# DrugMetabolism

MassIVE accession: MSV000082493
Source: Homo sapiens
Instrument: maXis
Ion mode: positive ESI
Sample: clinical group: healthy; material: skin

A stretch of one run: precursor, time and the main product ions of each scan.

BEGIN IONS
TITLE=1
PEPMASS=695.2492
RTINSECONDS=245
127.072 48
213.134 40
227.171 37
233.153 37
262.005 46
277.176 45
335.162 69
337.107 185
349.195 37
369.670 39
381.131 999
381.237 67
382.134 180
383.117 40
383.208 45
395.185 66
520.575 44
592.300 48
676.987 51
686.362 42
692.408 57
693.394 101
END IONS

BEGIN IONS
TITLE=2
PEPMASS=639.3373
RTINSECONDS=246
240.930 74
265.189 70
303.183 86
316.195 88
321.122 74
325.201 116
337.106 239
338.109 95
343.144 102
378.234 70
383.246 153
405.266 74
465.260 123
479.719 70
524.019 70
553.722 70
628.719 86
636.348 91
636.387 163
637.345 216
637.386 246
639.341 999
END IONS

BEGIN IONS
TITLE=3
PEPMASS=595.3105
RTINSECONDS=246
110.027 101
146.092 111
247.177 104
251.125 107
256.163 120
265.143 104
273.182 123
333.211 142
335.220 142
337.106 401
377.204 114
383.252 123
389.203 120
407.217 114
414.197 104
467.790 130
511.155 111
581.298 117
592.282 130
592.314 158
593.329 778
595.313 999
END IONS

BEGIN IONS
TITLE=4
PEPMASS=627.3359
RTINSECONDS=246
125.125 107
181.077 107
227.127 169
227.162 104
324.156 111
331.188 166
333.168 120
335.215 130
337.092 140
337.237 111
439.243 107
499.094 104
542.001 124
557.241 104
624.034 999
624.094 163
624.349 211
624.398 127
625.013 133
625.036 179
625.309 410
625.362 293
END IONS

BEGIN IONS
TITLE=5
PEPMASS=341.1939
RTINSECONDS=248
95.080 34
105.024 39
125.075 27
158.089 28
163.074 158
166.074 35
166.980 32
169.111 45
197.121 36
210.977 27
216.136 34
240.233 55
242.160 29
256.115 39
262.253 44
321.194 32
323.239 34
323.263 33
324.220 29
339.115 108
339.247 91
341.195 999
END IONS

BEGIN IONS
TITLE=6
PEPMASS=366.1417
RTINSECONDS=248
101.061 197
161.091 176
201.088 109
209.113 134
209.149 105
210.073 118
211.091 138
228.270 176
243.089 168
244.104 97
245.069 197
249.143 348
249.230 109
250.150 168
256.143 138
264.173 172
282.002 97
347.220 109
349.196 231
356.184 147
358.230 105
366.138 999
END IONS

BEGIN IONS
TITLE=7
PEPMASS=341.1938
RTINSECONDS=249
105.029 77
137.094 115
152.077 90
158.112 77
163.053 211
163.072 334
163.096 82
165.126 79
168.142 77
172.942 71
202.136 68
233.095 77
262.254 68
274.172 96
277.137 104
280.266 66
307.151 77
321.144 82
338.112 214
339.110 534
339.677 77
341.191 999
END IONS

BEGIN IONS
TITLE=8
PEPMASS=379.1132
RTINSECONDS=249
81.068 159
88.035 172
118.045 184
119.048 210
125.091 146
128.079 165
159.083 293
192.151 165
205.159 178
223.202 172
263.094 165
321.156 191
332.163 191
333.203 229
337.098 229
339.152 191
343.227 178
356.062 197
377.188 223
377.227 623
377.304 598
379.117 999
END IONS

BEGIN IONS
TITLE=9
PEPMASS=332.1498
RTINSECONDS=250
105.030 88
149.058 999
150.061 114
179.001 29
END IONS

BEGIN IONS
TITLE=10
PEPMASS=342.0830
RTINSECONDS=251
105.030 904
106.034 62
149.058 999
150.059 105
163.072 68
182.972 33
194.971 27
196.949 20
220.991 42
238.999 157
257.013 22
263.017 31
265.014 165
267.020 44
281.030 63
282.032 23
283.027 631
284.032 98
285.026 66
339.108 27
340.112 73
342.083 176
END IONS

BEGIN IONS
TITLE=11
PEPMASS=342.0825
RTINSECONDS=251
105.030 769
106.032 84
107.036 63
149.058 999
150.061 80
151.063 28
163.073 177
182.974 54
196.949 35
200.983 50
212.982 69
239.000 135
240.234 32
265.018 125
266.014 53
267.016 67
281.028 70
283.027 961
284.030 123
285.026 84
340.111 68
342.084 273
END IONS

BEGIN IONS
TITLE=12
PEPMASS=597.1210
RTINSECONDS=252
99.040 18
149.058 550
150.061 78
157.100 19
183.132 26
285.019 18
334.091 21
337.105 242
338.104 50
357.184 40
371.078 20
371.186 22
406.045 29
432.752 20
433.221 18
437.252 20
581.343 26
594.351 21
595.123 57
595.255 39
595.354 102
597.122 999
END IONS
